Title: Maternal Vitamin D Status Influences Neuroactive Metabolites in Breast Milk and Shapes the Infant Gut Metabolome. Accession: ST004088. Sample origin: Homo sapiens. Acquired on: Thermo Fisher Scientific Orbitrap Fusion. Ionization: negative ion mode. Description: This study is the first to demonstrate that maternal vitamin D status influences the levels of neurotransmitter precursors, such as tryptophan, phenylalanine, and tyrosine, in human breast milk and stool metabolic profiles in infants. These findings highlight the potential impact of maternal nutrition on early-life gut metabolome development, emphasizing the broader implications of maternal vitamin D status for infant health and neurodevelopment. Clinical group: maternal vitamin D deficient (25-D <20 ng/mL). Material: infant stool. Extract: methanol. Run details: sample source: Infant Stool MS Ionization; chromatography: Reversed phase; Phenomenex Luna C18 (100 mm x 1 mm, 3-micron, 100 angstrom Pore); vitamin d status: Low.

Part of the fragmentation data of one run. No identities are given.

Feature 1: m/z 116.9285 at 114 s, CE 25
73.029 [10%] | 99.925 [51%] | 116.928 [100%]

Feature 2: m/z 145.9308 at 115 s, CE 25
54.032 [51%] | 83.050 [91%] | 101.060 [100%]

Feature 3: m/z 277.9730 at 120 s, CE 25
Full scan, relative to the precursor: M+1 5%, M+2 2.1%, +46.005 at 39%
114.949 [3%] | 141.936 [2%] | 158.939 [3%]
171.946 [26%] | 202.045 [4%] | 202.050 [8%]
202.079 [100%] | 202.101 [10%] | 202.888 [3%]
233.983 [3%] | 277.973 [3%]

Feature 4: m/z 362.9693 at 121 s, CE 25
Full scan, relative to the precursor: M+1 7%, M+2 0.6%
118.992 [5%] | 168.989 [17%] | 202.044 [5%]
202.050 [7%] | 202.079 [100%] | 202.101 [10%]
202.107 [5%] | 202.119 [2%] | 202.888 [3%]
318.980 [12%]

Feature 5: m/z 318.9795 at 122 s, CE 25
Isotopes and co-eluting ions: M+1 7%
118.992 [16%] | 168.989 [37%] | 201.071 [3%]
202.044 [7%] | 202.079 [100%] | 202.101 [10%]
202.108 [6%] | 202.887 [3%] | 318.980 [31%]

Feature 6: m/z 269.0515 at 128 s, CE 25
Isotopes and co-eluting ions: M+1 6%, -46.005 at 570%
88.988 [6%] | 89.024 [4%] | 202.044 [5%]
202.050 [6%] | 202.079 [100%] | 202.101 [10%]
202.108 [5%]

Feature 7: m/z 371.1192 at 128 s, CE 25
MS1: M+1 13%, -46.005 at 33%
161.046 [3%] | 201.071 [2%] | 202.044 [4%]
202.050 [7%] | 202.079 [100%] | 202.101 [10%]
202.887 [2%] | 325.114 [11%]

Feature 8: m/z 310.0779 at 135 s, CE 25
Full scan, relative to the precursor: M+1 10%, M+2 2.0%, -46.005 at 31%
88.988 [28%] | 202.038 [3%] | 202.079 [100%]
202.101 [9%] | 202.108 [5%] | 202.888 [2%]

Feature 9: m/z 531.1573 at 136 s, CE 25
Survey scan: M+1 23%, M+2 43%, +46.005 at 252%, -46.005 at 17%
101.024 [4%] | 143.035 [3%] | 161.045 [2%]
202.043 [5%] | 202.079 [100%] | 202.101 [9%]
202.108 [5%] | 202.888 [4%] | 205.072 [4%]
531.158 [5%]

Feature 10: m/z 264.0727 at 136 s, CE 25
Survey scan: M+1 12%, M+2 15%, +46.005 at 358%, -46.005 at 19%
202.079 [100%] | 202.101 [10%] | 202.108 [5%]

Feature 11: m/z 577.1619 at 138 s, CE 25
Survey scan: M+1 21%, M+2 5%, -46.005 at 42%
88.988 [79%] | 150.938 [2%] | 202.044 [9%]
202.050 [8%] | 202.079 [100%] | 202.101 [10%]
202.107 [4%] | 202.120 [3%] | 205.072 [3%]

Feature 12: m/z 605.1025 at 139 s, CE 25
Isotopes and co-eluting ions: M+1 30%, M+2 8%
116.928 [46%] | 117.928 [3%] | 202.079 [100%]
202.101 [11%] | 202.107 [5%] | 202.114 [2%]
202.887 [2%]

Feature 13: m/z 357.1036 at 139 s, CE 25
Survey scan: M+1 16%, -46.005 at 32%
113.024 [7%] | 135.030 [3%] | 202.050 [7%]
202.079 [100%] | 202.101 [10%]

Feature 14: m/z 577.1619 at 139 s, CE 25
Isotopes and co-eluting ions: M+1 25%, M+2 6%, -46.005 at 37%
88.988 [31%] | 202.050 [8%] | 202.079 [100%]
202.101 [10%] | 202.107 [4%] | 202.114 [4%]
202.888 [3%]

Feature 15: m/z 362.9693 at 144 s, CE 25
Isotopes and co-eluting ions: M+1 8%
118.992 [6%] | 168.989 [19%] | 202.050 [9%]
202.079 [100%] | 202.101 [9%] | 202.114 [2%]
202.886 [3%] | 318.980 [22%]

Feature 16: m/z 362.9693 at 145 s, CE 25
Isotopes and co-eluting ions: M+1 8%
118.992 [5%] | 168.989 [12%] | 202.044 [5%]
202.050 [7%] | 202.079 [100%] | 202.101 [11%]
202.107 [4%] | 202.114 [2%] | 318.980 [12%]

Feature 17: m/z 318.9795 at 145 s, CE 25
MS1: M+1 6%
118.992 [18%] | 150.937 [2%] | 168.989 [44%]
202.044 [5%] | 202.050 [8%] | 202.079 [100%]
202.101 [10%] | 202.107 [4%] | 202.888 [2%]
318.979 [35%]

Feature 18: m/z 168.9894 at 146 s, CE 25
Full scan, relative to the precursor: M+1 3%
55.678 [3%] | 57.125 [4%] | 57.185 [4%]
59.228 [3%] | 60.149 [3%] | 61.603 [3%]
62.508 [4%] | 64.218 [3%] | 81.741 [3%]
89.711 [3%] | 110.550 [4%] | 111.401 [4%]
128.235 [4%] | 128.804 [4%] | 148.754 [4%]
168.989 [100%]

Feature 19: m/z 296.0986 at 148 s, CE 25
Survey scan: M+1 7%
75.008 [22%] | 119.035 [2%] | 150.936 [2%]
202.044 [7%] | 202.079 [100%] | 202.101 [10%]
202.108 [5%]

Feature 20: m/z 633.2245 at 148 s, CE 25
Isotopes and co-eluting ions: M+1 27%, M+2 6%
101.024 [4%] | 145.050 [2%] | 163.061 [3%]
202.032 [3%] | 202.044 [7%] | 202.079 [100%]
202.101 [9%] | 202.108 [5%] | 202.120 [2%]
205.072 [5%] | 247.083 [2%] | 351.130 [11%]

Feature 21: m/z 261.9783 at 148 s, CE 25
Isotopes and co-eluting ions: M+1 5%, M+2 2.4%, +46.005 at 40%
141.935 [3%] | 143.951 [4%] | 171.946 [11%]
187.941 [4%] | 202.079 [100%] | 202.101 [10%]
202.107 [6%]

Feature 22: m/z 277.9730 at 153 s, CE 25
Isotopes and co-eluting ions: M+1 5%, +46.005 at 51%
141.936 [3%] | 171.946 [16%] | 202.044 [5%]
202.079 [100%] | 202.101 [10%] | 202.108 [5%]
202.119 [2%] | 202.888 [2%]

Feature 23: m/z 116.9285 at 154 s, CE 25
73.029 [5%] | 99.925 [48%] | 116.928 [100%]

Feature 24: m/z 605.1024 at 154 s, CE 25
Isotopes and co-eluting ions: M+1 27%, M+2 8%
116.928 [77%] | 117.928 [5%] | 202.050 [8%]
202.079 [100%] | 202.101 [10%] | 202.108 [4%]
202.114 [3%]

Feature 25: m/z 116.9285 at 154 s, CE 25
73.029 [6%] | 99.925 [47%] | 100.926 [9%]
116.928 [100%]

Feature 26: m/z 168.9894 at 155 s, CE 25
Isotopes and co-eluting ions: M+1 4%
54.052 [4%] | 62.008 [5%] | 71.919 [4%]
168.989 [100%]

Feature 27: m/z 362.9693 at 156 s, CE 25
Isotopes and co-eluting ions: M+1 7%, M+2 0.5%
118.992 [3%] | 168.989 [10%] | 202.050 [8%]
202.079 [100%] | 202.101 [10%] | 202.107 [3%]
202.114 [4%] | 318.980 [11%]

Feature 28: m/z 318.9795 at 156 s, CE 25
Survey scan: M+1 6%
118.992 [15%] | 168.989 [42%] | 202.079 [100%]
202.096 [13%] | 202.101 [11%] | 202.107 [4%]
202.114 [5%] | 212.973 [2%] | 318.980 [27%]

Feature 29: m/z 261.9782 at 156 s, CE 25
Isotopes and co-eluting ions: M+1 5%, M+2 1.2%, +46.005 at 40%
113.941 [2%] | 141.936 [4%] | 143.951 [7%]
150.942 [3%] | 158.939 [2%] | 171.946 [16%]
187.941 [7%] | 202.038 [4%] | 202.050 [8%]
202.079 [100%] | 202.101 [11%] | 202.108 [3%]
202.114 [3%] | 202.887 [2%]

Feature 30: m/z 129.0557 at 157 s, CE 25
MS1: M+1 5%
54.641 [44%] | 54.991 [46%] | 55.377 [43%]
56.476 [40%] | 71.385 [54%] | 75.213 [52%]
111.631 [60%] | 129.056 [100%]

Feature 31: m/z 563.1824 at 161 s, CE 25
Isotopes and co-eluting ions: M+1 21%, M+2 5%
161.046 [2%] | 202.044 [7%] | 202.050 [6%]
202.079 [100%] | 202.101 [10%] | 202.107 [5%]
202.889 [3%] | 205.072 [5%] | 325.114 [2%]
409.136 [3%]

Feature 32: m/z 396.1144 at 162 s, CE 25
171.947 [9%] | 193.035 [5%] | 202.043 [5%]
202.079 [100%] | 202.101 [11%] | 202.108 [4%]
202.887 [3%]

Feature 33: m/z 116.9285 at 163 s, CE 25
73.029 [5%] | 99.925 [47%] | 116.928 [100%]

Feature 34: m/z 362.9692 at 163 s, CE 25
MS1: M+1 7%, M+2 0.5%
118.992 [5%] | 168.989 [15%] | 202.050 [9%]
202.079 [100%] | 202.101 [11%] | 202.107 [3%]
202.114 [3%] | 202.887 [4%] | 318.980 [12%]

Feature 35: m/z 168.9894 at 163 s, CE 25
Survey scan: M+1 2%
53.049 [4%] | 113.915 [4%] | 117.126 [4%]
150.911 [4%] | 150.935 [5%] | 150.944 [4%]
168.989 [100%]

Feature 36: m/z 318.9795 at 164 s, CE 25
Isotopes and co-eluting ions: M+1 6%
118.992 [14%] | 168.989 [42%] | 202.050 [4%]
202.079 [100%] | 202.101 [11%] | 202.107 [6%]
202.115 [2%] | 318.980 [28%]

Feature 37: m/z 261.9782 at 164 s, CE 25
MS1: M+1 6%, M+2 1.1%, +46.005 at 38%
141.936 [5%] | 143.951 [9%] | 171.946 [18%]
173.871 [3%] | 187.941 [7%] | 202.050 [11%]
202.079 [100%] | 202.101 [11%] | 202.114 [3%]

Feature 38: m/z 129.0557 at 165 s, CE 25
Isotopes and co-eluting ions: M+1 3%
70.307 [32%] | 71.883 [26%] | 75.817 [26%]
76.462 [28%] | 82.637 [29%] | 129.055 [100%]

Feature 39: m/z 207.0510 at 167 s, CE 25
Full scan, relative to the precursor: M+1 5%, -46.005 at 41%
87.008 [22%] | 129.019 [2%] | 202.079 [100%]
202.101 [9%] | 202.107 [5%] | 202.120 [2%]
202.888 [3%]

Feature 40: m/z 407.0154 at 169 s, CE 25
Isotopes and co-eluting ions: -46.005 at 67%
96.960 [5%] | 100.933 [3%] | 142.944 [5%]
186.933 [4%] | 193.992 [2%] | 199.941 [38%]
200.949 [3%] | 202.079 [100%] | 202.101 [9%]
202.108 [5%] | 202.887 [3%] | 229.952 [2%]
240.968 [8%] | 241.976 [5%] | 259.962 [4%]
328.013 [9%] | 330.999 [2%] | 361.010 [19%]

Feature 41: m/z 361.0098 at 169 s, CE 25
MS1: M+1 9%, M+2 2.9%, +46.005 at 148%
199.942 [31%] | 201.071 [2%] | 202.044 [7%]
202.079 [100%] | 202.101 [11%] | 202.107 [5%]
202.120 [2%] | 229.952 [3%] | 240.968 [7%]
361.010 [4%]

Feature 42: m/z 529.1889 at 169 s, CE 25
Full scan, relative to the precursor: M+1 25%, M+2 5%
87.008 [9%] | 170.046 [3%] | 202.079 [100%]
202.101 [10%] | 202.108 [5%] | 202.888 [2%]
308.099 [8%]

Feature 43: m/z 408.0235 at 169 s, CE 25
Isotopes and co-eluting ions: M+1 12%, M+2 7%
100.933 [6%] | 116.928 [3%] | 126.949 [2%]
142.943 [5%] | 186.933 [6%] | 193.992 [4%]
199.942 [24%] | 200.949 [4%] | 202.079 [100%]
202.101 [10%] | 202.107 [5%] | 240.968 [6%]
241.976 [7%] | 259.963 [3%] | 328.013 [15%]
329.015 [3%] | 361.011 [16%] | 362.015 [4%]

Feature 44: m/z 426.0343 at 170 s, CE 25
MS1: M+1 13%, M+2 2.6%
87.008 [4%] | 100.933 [3%] | 116.928 [86%]
117.928 [7%] | 202.044 [4%] | 202.050 [8%]
202.079 [100%] | 202.101 [10%] | 202.108 [3%]
202.120 [2%] | 308.098 [2%] | 328.013 [19%]
329.015 [5%] | 408.025 [3%]

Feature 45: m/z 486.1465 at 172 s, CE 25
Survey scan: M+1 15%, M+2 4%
87.008 [19%] | 101.024 [4%] | 170.046 [4%]
202.032 [3%] | 202.044 [5%] | 202.050 [7%]
202.079 [100%] | 202.101 [11%] | 202.107 [4%]
202.888 [2%] | 205.072 [4%] | 308.099 [20%]

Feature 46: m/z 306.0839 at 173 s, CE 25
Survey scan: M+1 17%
59.013 [2%] | 87.008 [9%] | 114.056 [5%]
170.046 [4%] | 202.050 [7%] | 202.079 [100%]
202.101 [9%] | 202.108 [4%] | 202.113 [3%]
202.887 [2%]

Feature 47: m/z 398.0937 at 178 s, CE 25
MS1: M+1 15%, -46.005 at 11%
87.008 [10%] | 170.046 [4%] | 202.044 [6%]
202.079 [100%] | 202.101 [10%] | 202.107 [4%]
308.099 [8%]

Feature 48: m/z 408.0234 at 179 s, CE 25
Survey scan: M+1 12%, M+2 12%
100.933 [4%] | 142.944 [4%] | 186.934 [4%]
193.992 [2%] | 199.942 [19%] | 200.949 [3%]
202.079 [100%] | 202.101 [10%] | 202.108 [5%]
202.887 [3%] | 240.968 [4%] | 241.976 [6%]
328.013 [8%] | 361.010 [5%]

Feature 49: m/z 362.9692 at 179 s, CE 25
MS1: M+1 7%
118.992 [5%] | 168.989 [14%] | 202.050 [9%]
202.079 [100%] | 202.101 [10%] | 202.114 [4%]
318.980 [13%]

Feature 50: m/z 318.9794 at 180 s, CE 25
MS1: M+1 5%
118.992 [14%] | 168.989 [37%] | 201.071 [2%]
202.025 [3%] | 202.050 [9%] | 202.079 [100%]
202.101 [8%] | 202.107 [4%] | 202.114 [2%]
318.980 [29%]

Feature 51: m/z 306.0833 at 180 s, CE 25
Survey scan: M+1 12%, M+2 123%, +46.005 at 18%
87.008 [6%] | 201.071 [2%] | 202.050 [9%]
202.079 [100%] | 202.101 [11%] | 202.114 [4%]
202.889 [4%]

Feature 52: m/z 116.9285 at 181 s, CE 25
73.029 [7%] | 99.925 [47%] | 116.928 [100%]

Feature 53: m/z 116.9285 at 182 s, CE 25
73.029 [8%] | 99.925 [47%] | 100.926 [10%]
116.928 [100%]

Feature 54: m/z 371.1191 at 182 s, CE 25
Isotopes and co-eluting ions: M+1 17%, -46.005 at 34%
202.050 [8%] | 202.079 [100%] | 202.101 [11%]

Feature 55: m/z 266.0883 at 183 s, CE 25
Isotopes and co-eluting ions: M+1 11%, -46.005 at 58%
59.013 [3%] | 101.024 [4%] | 119.035 [2%]
150.939 [2%] | 202.050 [9%] | 202.079 [100%]
202.101 [9%] | 202.889 [3%]

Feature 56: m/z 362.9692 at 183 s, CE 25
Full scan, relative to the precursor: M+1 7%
118.992 [3%] | 168.989 [11%] | 202.045 [4%]
202.050 [9%] | 202.079 [100%] | 202.101 [10%]
318.980 [8%]

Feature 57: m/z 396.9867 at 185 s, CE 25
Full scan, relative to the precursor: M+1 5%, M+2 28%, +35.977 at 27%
202.050 [8%] | 202.079 [100%] | 202.101 [12%]
202.114 [3%] | 202.888 [3%]

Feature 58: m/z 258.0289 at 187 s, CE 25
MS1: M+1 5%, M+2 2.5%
79.957 [3%] | 80.965 [4%] | 96.960 [6%]
137.986 [22%] | 202.038 [4%] | 202.079 [100%]
202.101 [10%] | 202.107 [4%] | 202.113 [3%]
258.029 [11%]

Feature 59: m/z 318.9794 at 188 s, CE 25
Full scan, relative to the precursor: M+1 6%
118.992 [15%] | 168.989 [43%] | 202.079 [100%]
202.101 [10%] | 202.108 [5%] | 202.888 [2%]
318.980 [35%]

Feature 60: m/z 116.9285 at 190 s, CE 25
73.029 [8%] | 99.925 [51%] | 116.928 [100%]

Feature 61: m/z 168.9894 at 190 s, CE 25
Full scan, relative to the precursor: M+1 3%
76.948 [6%] | 131.948 [5%] | 138.951 [5%]
146.920 [5%] | 168.989 [100%]

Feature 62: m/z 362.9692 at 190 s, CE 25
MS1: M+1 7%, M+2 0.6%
118.992 [6%] | 168.989 [13%] | 202.079 [100%]
202.101 [10%] | 202.114 [3%] | 318.980 [16%]

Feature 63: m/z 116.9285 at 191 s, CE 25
73.029 [8%] | 99.008 [1%] | 99.925 [51%]
100.926 [8%] | 116.928 [100%]
